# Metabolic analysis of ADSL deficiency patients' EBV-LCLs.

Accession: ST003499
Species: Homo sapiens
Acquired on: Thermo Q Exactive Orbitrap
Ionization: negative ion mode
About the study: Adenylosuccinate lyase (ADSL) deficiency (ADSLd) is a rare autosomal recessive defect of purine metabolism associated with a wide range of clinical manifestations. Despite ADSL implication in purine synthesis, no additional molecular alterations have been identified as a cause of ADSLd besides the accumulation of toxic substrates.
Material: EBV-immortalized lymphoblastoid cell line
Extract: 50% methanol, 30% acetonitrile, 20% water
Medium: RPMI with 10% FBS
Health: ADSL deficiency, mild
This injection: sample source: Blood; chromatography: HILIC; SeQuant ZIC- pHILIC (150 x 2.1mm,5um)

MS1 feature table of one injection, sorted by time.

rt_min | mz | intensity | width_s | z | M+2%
10.22 | 125.900 | 3.6e5 | 11 | - | -
10.22 | 110.025 | 1.5e5 | 71 | - | -
10.22 | 243.039 | 1.2e5 | 11 | - | -
10.22 | 329.087 | 1.1e5 | 7 | - | -
10.22 | 433.072 | 1.1e5 | 6 | - | -
10.22 | 131.030 | 1.0e5 | 4 | - | -
10.22 | 72.993 | 9.0e4 | 12 | - | -
10.22 | 197.082 | 8.4e4 | 31 | - | -
10.22 | 144.078 | 7.7e4 | 11 | - | -
10.24 | 124.007 | 6.3e5 | 5 | - | -
10.24 | 73.030 | 5.5e5 | 57 | - | -
10.24 | 101.072 | 3.9e5 | 14 | - | -
10.24 | 356.150 | 3.7e5 | 14 | 1 | -
10.24 | 115.921 | 3.6e5 | 5 | - | -
10.24 | 371.131 | 2.4e5 | 14 | - | -
10.24 | 817.268 | 1.7e5 | 11 | - | -
10.24 | 131.061 | 1.1e5 | 14 | - | -
10.24 | 475.148 | 1.1e5 | 9 | - | -
10.24 | 342.135 | 9.0e4 | 15 | - | -
10.26 | 145.046 | 4.5e5 | 9 | - | -
10.26 | 95.025 | 3.4e5 | 15 | - | -
10.26 | 635.201 | 3.1e5 | 10 | - | -
10.26 | 131.040 | 2.2e5 | 5 | - | -
10.26 | 265.021 | 2.1e5 | 16 | - | -
10.26 | 129.039 | 1.9e5 | 14 | - | -
10.26 | 145.039 | 1.8e5 | 11 | - | -
10.26 | 803.252 | 1.3e5 | 12 | - | -
10.26 | 219.164 | 1.2e5 | 77 | - | -
10.26 | 215.029 | 1.2e5 | 14 | - | -
10.26 | 249.171 | 1.1e5 | 37 | - | -
10.26 | 253.217 | 7.7e4 | 9 | - | -
10.26 | 214.071 | 7.7e4 | 19 | - | -
10.26 | 227.129 | 7.5e4 | 26 | - | -
10.26 | 127.046 | 5.2e4 | 14 | - | -
10.28 | 467.149 | 4.9e5 | 11 | 1 | -
10.28 | 111.020 | 4.4e5 | 10 | - | -
10.28 | 145.082 | 2.7e5 | 12 | - | -
10.28 | 93.019 | 9.9e4 | 26 | - | -
10.30 | 145.053 | 3.7e5 | 14 | - | -
10.30 | 132.043 | 2.7e5 | 11 | - | -
10.30 | 86.025 | 2.0e5 | 29 | - | -
10.30 | 180.067 | 8.9e4 | 26 | - | -
10.30 | 325.126 | 8.1e4 | 10 | - | -
10.30 | 199.098 | 6.9e4 | 28 | - | -
10.30 | 252.169 | 5.3e4 | 39 | - | -
10.32 | 125.900 | 3.3e5 | 14 | - | -
10.32 | 205.832 | 1.7e5 | 20 | - | -
10.32 | 453.134 | 1.3e5 | 8 | - | -
10.32 | 82.030 | 1.2e5 | 33 | - | -
10.32 | 177.023 | 1.0e5 | 14 | - | -
10.32 | 214.049 | 9.8e4 | 10 | - | -
10.32 | 263.100 | 9.8e4 | 6 | - | -
10.32 | 321.024 | 8.0e4 | 14 | - | -
10.32 | 621.184 | 7.5e4 | 8 | - | -
10.32 | 346.995 | 6.2e4 | 14 | - | -
10.32 | 99.028 | 5.4e4 | 5 | - | -
10.32 | 163.077 | 5.1e4 | 18 | - | -
10.34 | 285.082 | 4.9e5 | 10 | - | -
10.34 | 321.080 | 2.2e5 | 9 | - | -
10.34 | 97.041 | 2.0e5 | 79 | - | -
10.34 | 131.053 | 7.8e4 | 9 | - | -
10.34 | 352.137 | 7.0e4 | 9 | - | -
10.34 | 487.179 | 6.1e4 | 13 | - | -
10.37 | 145.051 | 2.1e5 | 5 | - | -
10.37 | 195.906 | 1.8e5 | 14 | - | -
10.37 | 193.021 | 1.6e5 | 10 | - | -
10.37 | 343.062 | 1.2e5 | 8 | - | -
10.37 | 143.916 | 1.0e5 | 8 | - | -
10.37 | 489.131 | 1.0e5 | 5 | - | -
10.37 | 357.078 | 1.0e5 | 8 | - | -
10.37 | 137.036 | 7.5e4 | 16 | - | -
10.37 | 153.092 | 6.9e4 | 13 | - | -
10.37 | 187.004 | 5.9e4 | 16 | - | -
10.37 | 126.020 | 5.8e4 | 50 | - | -
10.39 | 305.012 | 5.9e5 | 13 | - | -
10.39 | 341.110 | 1.4e5 | 13 | - | -
10.39 | 258.993 | 1.4e5 | 9 | - | -
10.39 | 249.055 | 1.0e5 | 13 | - | -
10.39 | 94.983 | 7.3e4 | 10 | - | -
10.39 | 397.005 | 6.7e4 | 15 | - | -
10.39 | 241.012 | 5.1e4 | 10 | - | -
10.39 | 163.113 | 4.8e4 | 11 | - | -
10.41 | 273.008 | 1.6e5 | 11 | - | -
10.41 | 216.024 | 1.3e5 | 11 | - | -
10.41 | 222.765 | 7.5e4 | 11 | - | -
10.41 | 181.014 | 6.5e4 | 19 | - | -
10.41 | 207.087 | 5.2e4 | 20 | - | -
10.41 | 167.071 | 5.0e4 | 21 | - | -
10.43 | 178.815 | 1.5e5 | 16 | - | -
10.43 | 166.957 | 1.2e5 | 21 | - | -
10.43 | 142.917 | 1.2e5 | 13 | - | -
10.43 | 124.040 | 1.1e5 | 19 | - | -
10.43 | 140.919 | 1.0e5 | 15 | - | -
10.43 | 140.978 | 9.5e4 | 13 | - | -
10.43 | 313.001 | 9.3e4 | 8 | - | -
10.43 | 94.978 | 7.8e4 | 20 | - | -
10.43 | 262.145 | 6.6e4 | 21 | - | -
10.43 | 298.985 | 6.2e4 | 5 | - | -
10.43 | 103.004 | 6.0e4 | 62 | - | -
10.43 | 224.763 | 5.7e4 | 10 | - | -
10.43 | 159.103 | 5.6e4 | 15 | - | -
10.43 | 155.947 | 5.1e4 | 9 | - | -
10.43 | 221.801 | 4.9e4 | 11 | - | -
10.45 | 95.980 | 5.4e5 | 34 | - | -
10.45 | 232.925 | 4.2e5 | 9 | - | -
10.45 | 162.960 | 3.0e5 | 10 | - | -
10.45 | 174.955 | 2.4e5 | 11 | - | -
10.45 | 80.917 | 2.2e5 | 13 | - | -
10.45 | 78.919 | 2.2e5 | 16 | - | -
10.45 | 313.932 | 8.0e4 | 6 | - | -
10.45 | 94.984 | 7.8e4 | 10 | - | -
10.45 | 177.040 | 6.7e4 | 25 | - | -
10.45 | 222.915 | 6.5e4 | 11 | - | -
10.45 | 116.960 | 6.0e4 | 13 | - | -
10.45 | 115.051 | 5.7e4 | 23 | - | -
10.45 | 202.072 | 5.1e4 | 14 | - | -
10.45 | 94.990 | 5.1e4 | 10 | - | -
10.47 | 96.009 | 5.8e5 | 110 | - | -
10.47 | 664.119 | 5.7e5 | 13 | 1 | -
10.47 | 154.947 | 4.4e5 | 11 | - | -
10.47 | 173.957 | 3.4e5 | 11 | - | -
10.47 | 228.932 | 2.1e5 | 9 | - | -
10.47 | 184.968 | 2.0e5 | 16 | - | -
10.47 | 156.943 | 1.7e5 | 16 | - | -
10.47 | 188.939 | 1.3e5 | 9 | - | -
10.47 | 122.968 | 1.2e5 | 16 | - | -
10.47 | 252.884 | 1.1e5 | 11 | - | -
10.47 | 272.884 | 9.4e4 | 11 | - | -
10.47 | 159.030 | 8.0e4 | 29 | - | -
10.47 | 78.958 | 6.8e4 | 14 | - | -
10.47 | 206.950 | 6.6e4 | 8 | - | -
10.47 | 183.077 | 6.4e4 | 16 | - | -
10.47 | 233.924 | 6.3e4 | 8 | - | -
10.47 | 686.101 | 6.2e4 | 9 | - | -
10.47 | 283.078 | 6.0e4 | 6 | - | -
10.47 | 310.903 | 5.6e4 | 9 | - | -
10.47 | 216.088 | 5.4e4 | 21 | - | -
10.47 | 211.061 | 5.3e4 | 15 | - | -
10.47 | 170.046 | 4.9e4 | 16 | - | -
10.49 | 74.025 | 2.9e5 | 6 | - | -
10.49 | 170.082 | 1.2e5 | 15 | - | -
10.49 | 331.556 | 8.4e4 | 13 | - | -
10.49 | 208.935 | 7.9e4 | 9 | - | -
10.49 | 140.986 | 7.1e4 | 16 | - | -
10.49 | 146.966 | 6.5e4 | 9 | - | -
10.49 | 250.037 | 6.1e4 | 11 | - | -
10.49 | 302.073 | 5.8e4 | 13 | - | -
10.49 | 220.083 | 5.6e4 | 16 | - | -
10.49 | 371.066 | 5.4e4 | 20 | - | -
10.49 | 170.090 | 5.3e4 | 21 | - | -
10.49 | 183.066 | 5.0e4 | 14 | - | -
10.51 | 235.954 | 2.0e5 | 11 | - | -
10.51 | 390.020 | 1.2e5 | 8 | - | -
10.51 | 254.882 | 1.1e5 | 11 | - | -
10.51 | 219.167 | 1.0e5 | 11 | - | -
10.51 | 253.145 | 5.8e4 | 25 | - | -
10.51 | 169.123 | 5.1e4 | 16 | - | -
10.51 | 307.167 | 4.9e4 | 20 | - | -
10.53 | 278.001 | 2.6e5 | 6 | - | -
10.53 | 372.023 | 1.1e5 | 6 | - | -
10.53 | 134.961 | 9.7e4 | 15 | - | -
10.53 | 697.105 | 7.5e4 | 5 | - | -
10.53 | 321.131 | 7.3e4 | 8 | - | -
10.53 | 130.096 | 6.8e4 | 25 | - | -
10.53 | 172.062 | 6.0e4 | 9 | - | -
10.53 | 260.023 | 6.0e4 | 9 | - | -
10.53 | 203.093 | 5.8e4 | 9 | - | -
10.53 | 255.088 | 5.7e4 | 21 | - | -
10.53 | 136.041 | 5.5e4 | 20 | - | -
10.53 | 311.113 | 5.4e4 | 9 | - | -
10.53 | 139.007 | 5.3e4 | 10 | - | -
10.56 | 125.900 | 3.2e5 | 15 | - | -
10.56 | 215.056 | 2.1e5 | 23 | - | -
10.56 | 189.077 | 1.4e5 | 21 | - | -
10.56 | 242.104 | 1.2e5 | 24 | - | -
10.56 | 227.093 | 1.2e5 | 15 | - | -
10.56 | 243.087 | 1.1e5 | 20 | - | -
10.56 | 244.119 | 9.4e4 | 10 | - | -
10.56 | 411.090 | 8.6e4 | 10 | - | -
10.56 | 219.088 | 8.4e4 | 5 | - | -
10.56 | 257.067 | 6.1e4 | 14 | - | -
10.56 | 368.989 | 5.9e4 | 9 | - | -
10.56 | 261.098 | 5.0e4 | 14 | - | -
10.56 | 283.119 | 4.9e4 | 9 | - | -
10.58 | 140.072 | 4.1e5 | 21 | - | -
10.58 | 350.041 | 3.1e5 | 9 | - | -
10.58 | 99.045 | 2.8e5 | 14 | - | -
10.58 | 184.062 | 2.5e5 | 39 | - | -
10.58 | 424.034 | 2.0e5 | 10 | - | -
10.58 | 229.072 | 1.7e5 | 20 | - | -
10.58 | 344.024 | 1.3e5 | 10 | - | -
10.58 | 94.993 | 1.2e5 | 21 | - | -
10.58 | 219.187 | 1.2e5 | 16 | - | -
10.58 | 329.124 | 1.0e5 | 14 | - | -
10.58 | 245.103 | 7.8e4 | 9 | - | -
10.58 | 280.983 | 7.5e4 | 19 | - | -
10.58 | 273.992 | 7.5e4 | 8 | - | -
10.58 | 231.087 | 7.4e4 | 23 | - | -
10.58 | 201.041 | 7.3e4 | 26 | - | -
10.58 | 149.024 | 6.8e4 | 9 | - | -
10.58 | 279.233 | 6.6e4 | 25 | - | -
10.58 | 269.140 | 6.2e4 | 15 | - | -
10.58 | 116.935 | 5.5e4 | 19 | - | -
10.60 | 306.091 | 5.7e5 | 9 | - | -
10.60 | 653.141 | 4.7e5 | 9 | 1 | -
10.60 | 306.018 | 2.4e5 | 7 | - | -
10.60 | 116.072 | 1.9e5 | 86 | - | -
10.60 | 675.122 | 1.5e5 | 10 | - | -
10.60 | 174.077 | 1.2e5 | 9 | - | -
10.60 | 241.072 | 8.4e4 | 20 | - | -
10.60 | 197.057 | 8.2e4 | 9 | - | -
10.60 | 200.986 | 7.7e4 | 9 | - | -
10.60 | 216.099 | 7.5e4 | 7 | - | -
10.60 | 231.051 | 6.8e4 | 6 | - | -
10.62 | 131.035 | 2.3e5 | 39 | - | -
10.62 | 304.061 | 2.2e5 | 7 | - | -
10.62 | 369.988 | 1.8e5 | 6 | - | -
10.62 | 515.091 | 1.5e5 | 9 | - | -
10.62 | 179.056 | 1.4e5 | 24 | - | -
10.62 | 679.107 | 1.3e5 | 9 | - | -
10.62 | 519.076 | 1.2e5 | 10 | - | -
10.62 | 388.001 | 1.2e5 | 6 | - | -
10.62 | 371.987 | 1.0e5 | 5 | - | -
10.62 | 143.046 | 1.0e5 | 10 | - | -
10.62 | 269.103 | 9.2e4 | 20 | - | -
10.62 | 105.039 | 9.1e4 | 13 | - | -
10.62 | 344.033 | 8.3e4 | 6 | - | -
10.64 | 635.143 | 5.4e5 | 11 | 1 | -
10.64 | 76.521 | 3.5e5 | 11 | - | -
10.64 | 107.934 | 3.2e5 | 154 | - | -
10.64 | 305.045 | 3.0e5 | 14 | - | -
10.64 | 657.126 | 2.4e5 | 10 | - | -
10.64 | 257.078 | 2.2e5 | 10 | - | -
10.64 | 228.099 | 1.7e5 | 8 | - | -
10.64 | 386.004 | 1.6e5 | 6 | - | -
10.64 | 254.078 | 1.2e5 | 10 | - | -
10.64 | 260.089 | 1.1e5 | 10 | - | -
10.64 | 72.009 | 1.1e5 | 25 | - | -
10.64 | 271.119 | 5.9e4 | 21 | - | -
10.66 | 367.991 | 2.5e5 | 11 | - | -
10.66 | 288.066 | 2.0e5 | 9 | - | -
10.66 | 493.110 | 1.9e5 | 14 | - | -
10.66 | 262.087 | 1.9e5 | 10 | - | -
10.66 | 194.869 | 1.7e5 | 14 | - | -
10.66 | 153.533 | 1.6e5 | 8 | - | -
10.66 | 366.991 | 1.5e5 | 10 | - | -
10.66 | 258.039 | 1.3e5 | 9 | - | -
10.66 | 322.072 | 1.2e5 | 13 | - | -
10.66 | 491.077 | 1.1e5 | 11 | - | -
10.66 | 406.002 | 5.5e4 | 15 | - | -
10.68 | 475.112 | 6.5e5 | 13 | 1 | -
10.68 | 80.012 | 4.4e5 | 164 | - | -
10.68 | 306.022 | 2.9e5 | 14 | - | -
10.68 | 75.009 | 2.9e5 | 512 | - | -
10.68 | 145.998 | 2.8e5 | 7 | - | -
10.68 | 145.051 | 2.6e5 | 102 | - | -
10.68 | 78.959 | 2.5e5 | 16 | - | -
10.68 | 188.963 | 2.2e5 | 10 | - | -
10.68 | 86.025 | 1.9e5 | 9 | - | -
10.68 | 141.067 | 1.3e5 | 11 | - | -
10.68 | 418.070 | 1.3e5 | 10 | - | -
10.68 | 223.029 | 1.2e5 | 25 | - | -
10.68 | 611.146 | 5.6e4 | 11 | - | -
10.68 | 666.129 | 5.1e4 | 12 | - | -
10.70 | 73.030 | 5.6e5 | 30 | - | -
10.70 | 146.062 | 4.9e5 | 6 | - | -
10.70 | 497.094 | 4.4e5 | 16 | - | -
10.70 | 146.037 | 4.1e5 | 13 | - | -
10.70 | 100.041 | 3.7e5 | 194 | - | -
10.70 | 146.057 | 3.1e5 | 11 | - | -
10.70 | 146.031 | 2.6e5 | 16 | - | -
10.70 | 321.088 | 2.0e5 | 19 | - | -
10.72 | 144.111 | 1.7e5 | 6 | - | -
10.72 | 234.979 | 1.4e5 | 10 | - | -
10.72 | 259.082 | 1.2e5 | 9 | - | -
10.74 | 202.003 | 5.3e5 | 14 | - | -
10.74 | 809.157 | 4.9e5 | 10 | 1 | -
10.74 | 331.046 | 2.1e5 | 10 | - | -
10.74 | 250.093 | 2.0e5 | 6 | - | -
10.74 | 71.014 | 1.6e5 | 8 | - | -
10.74 | 184.002 | 1.5e5 | 11 | - | -
10.74 | 114.936 | 1.1e5 | 16 | - | -
10.74 | 116.047 | 7.0e4 | 13 | - | -
10.74 | 190.016 | 5.8e4 | 15 | - | -
10.76 | 293.099 | 5.3e5 | 12 | - | -
10.76 | 125.900 | 4.9e5 | 11 | - | -
10.76 | 85.030 | 4.2e5 | 198 | - | -
10.76 | 129.020 | 3.6e5 | 15 | - | -
10.76 | 484.117 | 1.9e5 | 9 | - | -
10.76 | 831.139 | 1.8e5 | 9 | - | -
10.76 | 205.160 | 1.0e5 | 15 | - | -
10.76 | 348.061 | 5.1e4 | 8 | - | -
10.78 | 146.066 | 6.0e5 | 8 | - | -
10.78 | 191.020 | 6.0e5 | 18 | - | -
10.78 | 105.936 | 5.7e5 | 136 | - | -
10.78 | 80.965 | 5.5e5 | 113 | - | -
10.78 | 101.024 | 5.4e5 | 26 | - | -
10.78 | 245.971 | 2.8e5 | 15 | - | -
10.78 | 357.134 | 2.3e5 | 12 | - | -
10.78 | 183.971 | 1.5e5 | 7 | - | -
10.78 | 186.026 | 9.9e4 | 9 | - | -
10.78 | 115.051 | 9.7e4 | 6 | - | -
10.78 | 145.903 | 9.0e4 | 9 | - | -
10.78 | 145.015 | 7.4e4 | 5 | - | -
10.78 | 152.117 | 4.9e4 | 14 | - | -
10.81 | 267.072 | 2.8e5 | 14 | - | -
10.81 | 506.099 | 2.1e5 | 9 | - | -
10.81 | 144.067 | 1.7e5 | 11 | - | -
10.81 | 196.867 | 1.3e5 | 20 | - | -
10.81 | 302.100 | 1.2e5 | 9 | - | -
10.81 | 173.082 | 1.1e5 | 48 | - | -
10.81 | 217.072 | 9.7e4 | 23 | - | -
10.81 | 170.046 | 8.6e4 | 10 | - | -
10.81 | 130.039 | 8.5e4 | 14 | - | -
10.81 | 130.096 | 8.3e4 | 6 | - | -
10.81 | 488.162 | 7.9e4 | 9 | - | -
10.83 | 243.062 | 3.3e5 | 9 | - | -
10.83 | 208.020 | 3.3e5 | 21 | - | -
10.83 | 528.081 | 1.2e5 | 6 | - | -
10.83 | 200.986 | 1.2e5 | 15 | - | -
10.83 | 201.981 | 8.1e4 | 11 | - | -
10.83 | 90.028 | 6.6e4 | 9 | - | -
10.85 | 320.011 | 5.9e5 | 11 | - | -
10.85 | 359.045 | 2.0e5 | 10 | - | -
10.85 | 187.061 | 1.6e5 | 18 | - | -
10.85 | 471.106 | 1.1e5 | 10 | - | -
10.85 | 397.989 | 8.8e4 | 10 | - | -
10.85 | 196.098 | 7.8e4 | 13 | - | -
10.85 | 231.087 | 7.1e4 | 15 | - | -
10.85 | 207.087 | 5.8e4 | 10 | - | -
10.85 | 219.051 | 5.7e4 | 13 | - | -
10.85 | 359.169 | 5.7e4 | 8 | - | -
10.87 | 173.045 | 2.8e5 | 113 | - | -
10.87 | 203.056 | 1.1e5 | 21 | - | -
10.87 | 684.085 | 1.0e5 | 14 | - | -
10.87 | 244.119 | 9.1e4 | 10 | - | -
10.87 | 239.129 | 8.4e4 | 15 | - | -
10.87 | 221.067 | 8.0e4 | 16 | - | -
10.87 | 231.024 | 7.7e4 | 5 | - | -
10.87 | 149.024 | 5.7e4 | 9 | - | -
10.89 | 273.992 | 1.7e5 | 8 | - | -
10.89 | 126.905 | 1.3e5 | 13 | - | -
10.89 | 225.100 | 1.2e5 | 10 | - | -
10.89 | 203.834 | 1.0e5 | 14 | - | -
10.89 | 216.088 | 6.4e4 | 9 | - | -
10.89 | 140.978 | 6.2e4 | 10 | - | -
10.89 | 313.985 | 5.7e4 | 6 | - | -
10.89 | 200.057 | 5.3e4 | 9 | - | -
10.89 | 223.109 | 4.9e4 | 14 | - | -
10.91 | 95.980 | 5.8e5 | 29 | - | -
10.91 | 133.034 | 4.5e5 | 4 | - | -
10.91 | 96.978 | 4.1e5 | 61 | - | -
10.91 | 116.929 | 3.9e5 | 11 | - | -
10.91 | 154.947 | 3.2e5 | 6 | - | -
10.91 | 131.046 | 1.7e5 | 15 | - | -
10.91 | 162.960 | 1.7e5 | 9 | - | -
10.91 | 350.041 | 1.6e5 | 8 | - | -
10.91 | 195.906 | 1.3e5 | 9 | - | -
10.91 | 168.050 | 1.2e5 | 74 | - | -
10.91 | 193.018 | 1.1e5 | 10 | - | -
10.91 | 122.968 | 9.8e4 | 13 | - | -
10.91 | 254.882 | 8.9e4 | 6 | - | -
10.91 | 411.091 | 8.7e4 | 6 | - | -
10.91 | 187.098 | 8.5e4 | 69 | - | -
10.91 | 188.939 | 7.9e4 | 7 | - | -
10.91 | 131.013 | 7.8e4 | 23 | - | -
10.91 | 272.884 | 7.4e4 | 6 | - | -
10.91 | 122.044 | 6.5e4 | 45 | - | -
10.91 | 128.072 | 6.1e4 | 52 | - | -
10.91 | 247.094 | 5.4e4 | 8 | - | -
10.91 | 117.929 | 5.1e4 | 5 | - | -
10.91 | 116.935 | 4.9e4 | 11 | - | -
10.91 | 226.109 | 4.9e4 | 9 | - | -
10.93 | 173.957 | 2.4e5 | 7 | - | -
10.93 | 80.917 | 2.0e5 | 13 | - | -
10.93 | 232.925 | 2.0e5 | 6 | - | -
10.93 | 78.919 | 1.9e5 | 13 | - | -
10.93 | 235.954 | 1.8e5 | 9 | - | -
10.93 | 301.066 | 1.7e5 | 7 | - | -
10.93 | 174.955 | 1.5e5 | 7 | - | -
10.93 | 252.884 | 1.4e5 | 6 | 3 | -
10.93 | 228.932 | 1.3e5 | 6 | - | -
10.93 | 96.985 | 1.3e5 | 14 | - | -
10.93 | 219.164 | 1.2e5 | 28 | - | -
10.93 | 142.917 | 1.2e5 | 16 | - | -
10.93 | 219.167 | 1.1e5 | 10 | - | -
10.93 | 199.007 | 1.1e5 | 10 | - | -
10.93 | 323.048 | 9.9e4 | 6 | - | -
10.93 | 154.062 | 9.6e4 | 9 | - | -
10.93 | 208.935 | 7.6e4 | 6 | - | -
10.93 | 140.986 | 6.9e4 | 13 | - | -
10.93 | 206.047 | 6.4e4 | 14 | - | -
10.93 | 260.129 | 5.3e4 | 10 | - | -
10.93 | 245.067 | 5.2e4 | 33 | - | -
10.93 | 257.103 | 5.1e4 | 19 | - | -
10.93 | 250.037 | 5.0e4 | 13 | - | -
10.95 | 199.061 | 1.1e5 | 14 | - | -
10.95 | 181.014 | 8.8e4 | 18 | - | -
10.95 | 169.066 | 8.1e4 | 74 | - | -
10.95 | 185.046 | 7.6e4 | 81 | - | -
